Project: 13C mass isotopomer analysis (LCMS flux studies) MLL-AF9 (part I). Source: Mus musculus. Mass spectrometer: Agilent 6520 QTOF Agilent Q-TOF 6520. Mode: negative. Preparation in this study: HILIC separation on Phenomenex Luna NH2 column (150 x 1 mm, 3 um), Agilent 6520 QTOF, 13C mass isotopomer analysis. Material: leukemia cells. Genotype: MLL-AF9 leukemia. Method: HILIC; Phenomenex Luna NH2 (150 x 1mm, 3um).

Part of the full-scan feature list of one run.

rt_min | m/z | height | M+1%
28.68 | 780.511 | 1.2e3 | -
28.70 | 651.137 | 4.6e3 | 51
28.70 | 447.229 | 1.6e3 | -
28.70 | 823.606 | 1.4e3 | -
28.70 | 273.156 | 1.3e3 | -
28.70 | 543.100 | 1.3e3 | -
28.70 | 753.490 | 1.2e3 | -
28.71 | 567.210 | 2.5e3 | -
28.71 | 617.151 | 2.2e3 | -
28.71 | 331.918 | 1.5e3 | -
28.71 | 317.093 | 1.3e3 | -
28.71 | 779.548 | 1.2e3 | -
28.71 | 704.523 | 1.2e3 | -
28.73 | 569.205 | 1.5e3 | -
28.73 | 329.921 | 1.5e3 | -
28.73 | 751.507 | 1.5e3 | -
28.76 | 651.477 | 2.2e3 | -
28.76 | 987.237 | 1.2e3 | -
28.78 | 591.400 | 2.4e3 | -
28.78 | 911.142 | 1.5e3 | -
28.80 | 727.525 | 2.2e3 | -
28.80 | 595.126 | 1.2e3 | -
28.81 | 317.098 | 1.2e3 | -
28.83 | 677.506 | 3.7e3 | -
28.83 | 227.200 | 1.3e3 | -
28.83 | 780.523 | 1.2e3 | -
28.85 | 466.136 | 3.2e3 | -
28.85 | 329.092 | 2.4e3 | -
28.85 | 667.180 | 2.0e3 | -
28.85 | 723.197 | 1.4e3 | -
28.86 | 666.187 | 3.2e3 | -
28.90 | 911.260 | 4.2e3 | 36
28.90 | 722.200 | 2.1e3 | -
28.90 | 701.172 | 1.6e3 | -
28.90 | 840.567 | 1.2e3 | -
28.91 | 345.087 | 4.2e3 | 25
28.91 | 260.918 | 2.2e3 | -
28.91 | 265.149 | 1.3e3 | -
28.93 | 673.251 | 2.9e3 | -
28.93 | 316.061 | 1.4e3 | -
28.93 | 501.258 | 1.4e3 | -
28.93 | 711.466 | 1.4e3 | -
28.95 | 680.557 | 1.5e3 | -
28.95 | 716.187 | 1.3e3 | -
28.96 | 849.643 | 1.7e3 | -
28.98 | 418.323 | 1.9e3 | -
28.98 | 1045.214 | 1.5e3 | 76
28.98 | 273.154 | 1.2e3 | -
29.00 | 119.034 | 3.5e3 | -
29.00 | 674.253 | 2.0e3 | 55
29.00 | 249.974 | 1.4e3 | -
29.00 | 317.093 | 1.2e3 | -
29.01 | 679.501 | 1.7e3 | -
29.01 | 845.629 | 1.2e3 | -
29.01 | 210.931 | 1.2e3 | -
29.03 | 822.593 | 2.5e3 | -
29.03 | 389.124 | 1.5e3 | -
29.03 | 922.193 | 1.2e3 | -
29.05 | 839.561 | 3.1e3 | -
29.05 | 617.420 | 2.3e3 | 51
29.05 | 497.253 | 1.7e3 | -
29.05 | 653.098 | 1.4e3 | -
29.05 | 518.273 | 1.3e3 | -
29.05 | 390.129 | 1.2e3 | -
29.05 | 779.544 | 1.2e3 | -
29.06 | 499.256 | 1.3e3 | -
29.06 | 415.174 | 1.2e3 | -
29.06 | 276.049 | 1.2e3 | -
29.08 | 581.074 | 3.8e3 | -
29.08 | 735.234 | 1.2e3 | -
29.10 | 855.278 | 4.0e3 | 49
29.10 | 1030.197 | 3.7e3 | -
29.10 | 257.925 | 3.6e3 | -
29.10 | 687.527 | 1.8e3 | -
29.10 | 631.494 | 1.4e3 | -
29.10 | 681.571 | 1.3e3 | -
29.11 | 769.535 | 3.0e3 | -
29.11 | 772.205 | 2.6e3 | -
29.11 | 331.105 | 2.4e3 | -
29.11 | 328.035 | 1.4e3 | -
29.11 | 513.289 | 1.2e3 | -
29.13 | 466.133 | 3.7e3 | 47
29.13 | 691.489 | 1.8e3 | -
29.15 | 157.122 | 2.8e3 | -
29.15 | 289.059 | 2.7e3 | -
29.15 | 265.146 | 2.1e3 | -
29.15 | 263.051 | 1.2e3 | -
29.16 | 1028.199 | 4.8e3 | -
29.16 | 846.645 | 2.8e3 | -
29.16 | 423.092 | 2.3e3 | -
29.18 | 913.243 | 3.6e3 | -
29.18 | 459.019 | 1.6e3 | -
29.18 | 306.072 | 1.6e3 | -
29.18 | 780.520 | 1.2e3 | -
29.18 | 273.153 | 1.2e3 | -
29.20 | 770.549 | 3.1e3 | -
29.20 | 921.193 | 1.9e3 | -
29.20 | 762.542 | 1.7e3 | -
29.20 | 248.043 | 1.7e3 | -
29.20 | 751.458 | 1.3e3 | -
29.21 | 823.595 | 1.8e3 | -
29.21 | 771.537 | 1.5e3 | -
29.21 | 982.278 | 1.4e3 | -
29.21 | 935.251 | 1.4e3 | -
29.21 | 685.511 | 1.2e3 | -
29.23 | 914.245 | 2.7e3 | 73
29.23 | 798.554 | 2.1e3 | -
29.23 | 923.191 | 1.7e3 | -
29.23 | 729.541 | 1.2e3 | -
29.23 | 623.084 | 1.2e3 | -
29.25 | 922.195 | 1.8e3 | -
29.25 | 891.594 | 1.5e3 | -
29.25 | 733.214 | 1.4e3 | -
29.26 | 849.631 | 2.1e3 | -
29.26 | 981.279 | 1.9e3 | -
29.26 | 973.219 | 1.4e3 | -
29.26 | 764.544 | 1.4e3 | -
29.26 | 600.228 | 1.2e3 | -
29.28 | 466.138 | 3.0e3 | -
29.28 | 852.510 | 1.2e3 | -
29.30 | 773.180 | 3.5e3 | -
29.30 | 263.051 | 1.3e3 | -
29.31 | 971.229 | 4.8e3 | -
29.31 | 983.276 | 1.6e3 | -
29.31 | 389.124 | 1.2e3 | -
29.33 | 339.198 | 2.2e3 | -
29.33 | 566.230 | 1.5e3 | -
29.33 | 780.534 | 1.5e3 | -
29.35 | 770.195 | 3.6e3 | -
29.35 | 762.533 | 1.8e3 | -
29.35 | 753.488 | 1.2e3 | -
29.36 | 1031.197 | 2.0e3 | -
29.38 | 972.228 | 2.1e3 | -
29.38 | 981.153 | 1.5e3 | -
29.40 | 317.092 | 1.4e3 | -
29.41 | 771.536 | 1.5e3 | -
29.41 | 751.507 | 1.4e3 | -
29.43 | 575.498 | 3.1e3 | -
29.43 | 892.247 | 1.8e3 | -
29.43 | 795.310 | 1.6e3 | -
29.43 | 332.087 | 1.2e3 | -
29.45 | 359.116 | 1.6e3 | -
29.45 | 329.286 | 1.4e3 | -
29.45 | 983.158 | 1.4e3 | -
29.46 | 593.131 | 1.8e3 | -
29.48 | 779.531 | 1.5e3 | -
29.48 | 407.153 | 1.4e3 | -
29.50 | 814.568 | 1.4e3 | 60
29.50 | 288.067 | 1.3e3 | -
29.51 | 445.231 | 3.4e3 | 39
29.51 | 543.103 | 1.3e3 | -
29.51 | 402.053 | 1.2e3 | -
29.53 | 792.562 | 2.8e3 | -
29.53 | 786.246 | 1.8e3 | -
29.53 | 566.224 | 1.7e3 | -
29.53 | 249.972 | 1.3e3 | -
29.55 | 737.209 | 3.2e3 | 65
29.55 | 787.236 | 1.4e3 | -
29.56 | 603.297 | 2.0e3 | 47
29.56 | 852.511 | 1.3e3 | -
29.56 | 306.071 | 1.3e3 | -
29.60 | 785.245 | 3.6e3 | -
29.61 | 59.014 | 4.1e3 | -
29.61 | 822.589 | 3.5e3 | -
29.61 | 784.248 | 2.9e3 | -
29.61 | 261.055 | 2.5e3 | -
29.61 | 753.480 | 1.4e3 | -
29.61 | 329.286 | 1.4e3 | -
29.61 | 461.026 | 1.2e3 | -
29.63 | 774.156 | 2.0e3 | -
29.63 | 446.127 | 1.3e3 | -
29.63 | 659.202 | 1.2e3 | -
29.65 | 525.140 | 1.5e3 | -
29.65 | 389.117 | 1.4e3 | -
29.66 | 576.494 | 3.0e3 | 45
29.66 | 366.266 | 2.5e3 | -
29.66 | 685.592 | 1.6e3 | -
29.66 | 775.551 | 1.4e3 | -
29.68 | 326.034 | 3.5e3 | -
29.68 | 565.226 | 3.3e3 | -
29.68 | 823.588 | 2.5e3 | 59
29.70 | 567.218 | 2.3e3 | -
29.70 | 271.099 | 2.1e3 | -
29.70 | 687.530 | 1.5e3 | -
29.71 | 330.080 | 2.4e3 | -
29.73 | 467.126 | 1.6e3 | -
29.75 | 265.147 | 1.7e3 | -
29.75 | 312.170 | 1.6e3 | -
29.75 | 130.992 | 1.4e3 | -
29.76 | 527.307 | 1.5e3 | -
29.76 | 687.607 | 1.4e3 | -
29.78 | 793.568 | 1.7e3 | -
29.78 | 1041.248 | 1.6e3 | -
29.78 | 756.473 | 1.6e3 | -
29.78 | 316.063 | 1.2e3 | -
29.81 | 857.287 | 1.2e3 | -
29.83 | 198.953 | 1.3e3 | -
29.85 | 864.591 | 1.8e3 | -
29.85 | 1043.246 | 1.6e3 | -
29.85 | 678.515 | 1.2e3 | -
29.86 | 195.031 | 1.3e3 | -
29.86 | 328.034 | 1.2e3 | -
29.88 | 685.603 | 1.8e3 | -
29.88 | 248.042 | 1.7e3 | -
29.88 | 442.256 | 1.6e3 | -
29.88 | 407.157 | 1.2e3 | -
29.88 | 1042.245 | 1.2e3 | -
29.90 | 466.139 | 2.4e3 | -
29.90 | 347.088 | 1.9e3 | -
29.90 | 273.156 | 1.2e3 | -
29.91 | 834.284 | 3.7e3 | -
29.91 | 395.275 | 1.2e3 | -
29.93 | 519.262 | 2.2e3 | -
29.93 | 316.060 | 1.2e3 | -
29.93 | 933.263 | 1.2e3 | -
29.95 | 1101.337 | 1.8e3 | -
29.95 | 390.127 | 1.4e3 | -
29.95 | 716.184 | 1.2e3 | -
29.96 | 775.151 | 2.0e3 | -
29.96 | 656.573 | 1.7e3 | -
29.96 | 863.646 | 1.3e3 | -
29.98 | 276.049 | 1.4e3 | -
30.00 | 271.154 | 2.1e3 | -
30.00 | 271.100 | 1.8e3 | -
30.00 | 281.247 | 1.2e3 | -
30.01 | 331.101 | 2.2e3 | -
30.01 | 504.098 | 2.2e3 | -
30.01 | 330.079 | 2.0e3 | -
30.03 | 949.218 | 1.8e3 | -
30.03 | 389.121 | 1.3e3 | -
30.05 | 249.974 | 1.6e3 | -
30.06 | 658.571 | 1.8e3 | -
30.06 | 850.607 | 1.7e3 | -
30.06 | 639.209 | 1.7e3 | -
30.06 | 815.566 | 1.4e3 | -
30.08 | 466.124 | 2.7e3 | -
30.08 | 290.064 | 1.3e3 | -
30.08 | 306.074 | 1.2e3 | -
30.10 | 593.256 | 2.1e3 | -
30.10 | 687.520 | 1.8e3 | -
30.10 | 950.221 | 1.6e3 | -
30.10 | 328.032 | 1.5e3 | -
30.10 | 595.255 | 1.3e3 | -
30.11 | 582.079 | 1.4e3 | -
30.11 | 589.168 | 1.2e3 | -
30.13 | 850.616 | 1.9e3 | -
30.13 | 654.546 | 1.3e3 | -
30.15 | 683.555 | 1.6e3 | -
30.15 | 572.480 | 1.3e3 | -
30.16 | 819.595 | 4.8e3 | -
30.16 | 329.091 | 2.5e3 | -
30.16 | 1101.326 | 2.4e3 | 90
30.18 | 687.609 | 1.6e3 | -
30.18 | 1104.320 | 1.4e3 | -
30.18 | 563.319 | 1.2e3 | -
30.20 | 849.612 | 3.5e3 | -
30.20 | 339.199 | 2.4e3 | -
30.20 | 519.268 | 2.1e3 | -
30.20 | 232.925 | 1.6e3 | -
30.20 | 663.520 | 1.5e3 | -
30.20 | 779.540 | 1.4e3 | -
30.21 | 441.258 | 4.0e3 | -
30.21 | 805.986 | 3.6e3 | -
30.21 | 814.561 | 2.4e3 | -
30.21 | 635.492 | 1.9e3 | -
30.21 | 864.628 | 1.4e3 | -
30.23 | 691.495 | 1.7e3 | -
30.23 | 657.523 | 1.7e3 | -
30.23 | 704.523 | 1.5e3 | -
30.25 | 745.556 | 4.1e3 | -
30.26 | 1101.340 | 2.8e3 | -
30.26 | 593.131 | 1.5e3 | -
30.28 | 325.183 | 3.9e3 | 24
30.28 | 332.915 | 2.4e3 | -
30.28 | 687.528 | 1.8e3 | -
30.28 | 1103.322 | 1.8e3 | -
30.28 | 617.419 | 1.4e3 | -
30.30 | 863.600 | 1.5e3 | -
30.30 | 756.474 | 1.5e3 | -
30.30 | 663.517 | 1.4e3 | -
30.30 | 832.636 | 1.4e3 | 60
30.31 | 330.082 | 2.1e3 | -
30.31 | 657.514 | 2.0e3 | -
30.31 | 312.172 | 1.5e3 | -
30.31 | 951.218 | 1.4e3 | -
30.31 | 329.920 | 1.2e3 | -
30.33 | 868.603 | 1.7e3 | -
30.33 | 683.554 | 1.7e3 | -
30.33 | 651.477 | 1.4e3 | -
30.33 | 685.508 | 1.4e3 | -
30.35 | 751.542 | 1.7e3 | -
30.35 | 210.932 | 1.3e3 | -
30.35 | 195.033 | 1.3e3 | -
30.35 | 407.155 | 1.2e3 | -
30.36 | 849.625 | 2.9e3 | -
30.36 | 681.558 | 2.6e3 | -
30.36 | 261.056 | 2.6e3 | -
30.36 | 685.603 | 2.2e3 | -
30.36 | 279.232 | 1.4e3 | -
30.36 | 678.510 | 1.4e3 | -
30.36 | 733.558 | 1.2e3 | -
30.38 | 893.251 | 2.1e3 | 41
30.38 | 864.641 | 1.5e3 | -
30.38 | 316.063 | 1.5e3 | -
30.38 | 577.118 | 1.2e3 | -
30.40 | 372.133 | 1.4e3 | -
30.40 | 227.200 | 1.3e3 | -
30.41 | 605.452 | 1.9e3 | -
30.41 | 752.535 | 1.8e3 | -
30.43 | 643.434 | 2.5e3 | -
30.45 | 802.567 | 1.9e3 | -
30.45 | 263.051 | 1.3e3 | -
30.50 | 892.252 | 3.9e3 | -
30.50 | 857.267 | 1.7e3 | -
30.50 | 171.136 | 1.4e3 | -
30.50 | 688.615 | 1.3e3 | -
30.50 | 859.265 | 1.2e3 | -
30.51 | 561.319 | 2.3e3 | -
30.53 | 906.303 | 1.3e3 | -
30.55 | 259.920 | 2.6e3 | -
30.55 | 330.079 | 2.2e3 | -
30.55 | 657.510 | 2.0e3 | -
30.55 | 804.568 | 1.6e3 | -
30.56 | 751.543 | 1.6e3 | -
30.56 | 678.520 | 1.4e3 | -
30.58 | 903.304 | 3.1e3 | 73
30.58 | 423.093 | 1.8e3 | -
30.58 | 444.243 | 1.5e3 | -
30.58 | 779.559 | 1.4e3 | -
30.59 | 654.552 | 1.4e3 | -
30.61 | 575.115 | 1.2e3 | -
30.61 | 389.120 | 1.2e3 | -
30.66 | 658.579 | 2.3e3 | -
30.66 | 317.094 | 1.2e3 | -
30.68 | 728.528 | 2.2e3 | -
30.69 | 466.138 | 2.5e3 | -
30.71 | 527.313 | 2.1e3 | -
30.71 | 525.139 | 1.2e3 | -
30.73 | 669.454 | 1.7e3 | -
30.73 | 850.639 | 1.4e3 | -
30.78 | 359.114 | 1.3e3 | -
30.79 | 347.089 | 1.8e3 | -
30.81 | 764.569 | 1.6e3 | -
30.81 | 678.516 | 1.2e3 | -
30.83 | 232.923 | 2.8e3 | -
30.83 | 729.537 | 2.0e3 | -
30.83 | 639.210 | 1.4e3 | -
30.84 | 688.604 | 1.4e3 | -
30.84 | 593.137 | 1.2e3 | -
30.86 | 683.569 | 2.5e3 | -
30.86 | 444.236 | 1.7e3 | -
30.86 | 605.454 | 1.4e3 | -
30.86 | 688.617 | 1.3e3 | -
30.88 | 829.595 | 1.4e3 | -
30.88 | 679.523 | 1.2e3 | -
30.93 | 331.100 | 2.0e3 | -
30.96 | 656.570 | 2.3e3 | -
30.96 | 328.033 | 1.2e3 | -
30.96 | 248.042 | 1.2e3 | -
30.98 | 207.068 | 3.7e3 | -
30.99 | 687.582 | 2.0e3 | -
30.99 | 1161.305 | 1.3e3 | -
31.01 | 388.130 | 2.1e3 | -
31.01 | 210.934 | 1.7e3 | -
31.01 | 864.652 | 1.4e3 | -
31.01 | 407.160 | 1.2e3 | -
31.01 | 316.063 | 1.2e3 | -
31.03 | 754.552 | 1.4e3 | -
31.04 | 728.532 | 2.8e3 | -
31.04 | 727.532 | 2.6e3 | -
31.04 | 779.568 | 1.5e3 | -
31.06 | 311.167 | 2.7e3 | -
31.06 | 802.571 | 1.7e3 | -
31.06 | 210.931 | 1.5e3 | -
31.06 | 359.119 | 1.2e3 | -
31.09 | 771.559 | 1.6e3 | -
31.13 | 248.045 | 1.7e3 | -
31.13 | 764.571 | 1.4e3 | -
31.13 | 605.453 | 1.3e3 | -
31.14 | 773.566 | 1.4e3 | -
31.18 | 657.520 | 2.2e3 | -
31.18 | 331.098 | 1.9e3 | -
31.18 | 672.476 | 1.4e3 | -
31.19 | 445.225 | 1.7e3 | -
31.19 | 793.563 | 1.3e3 | -
31.19 | 678.522 | 1.3e3 | -
31.21 | 829.591 | 1.2e3 | -
31.23 | 445.230 | 1.7e3 | -
31.26 | 463.324 | 1.2e3 | -
31.28 | 289.060 | 2.7e3 | -
31.29 | 248.043 | 1.4e3 | -
31.29 | 782.566 | 1.3e3 | -
31.29 | 672.468 | 1.3e3 | -
31.29 | 831.596 | 1.2e3 | -
31.31 | 542.469 | 2.4e3 | -
31.31 | 828.592 | 2.3e3 | -
31.34 | 441.273 | 2.6e3 | -
31.38 | 830.590 | 1.9e3 | -
31.38 | 705.541 | 1.4e3 | -
31.39 | 276.930 | 1.6e3 | -
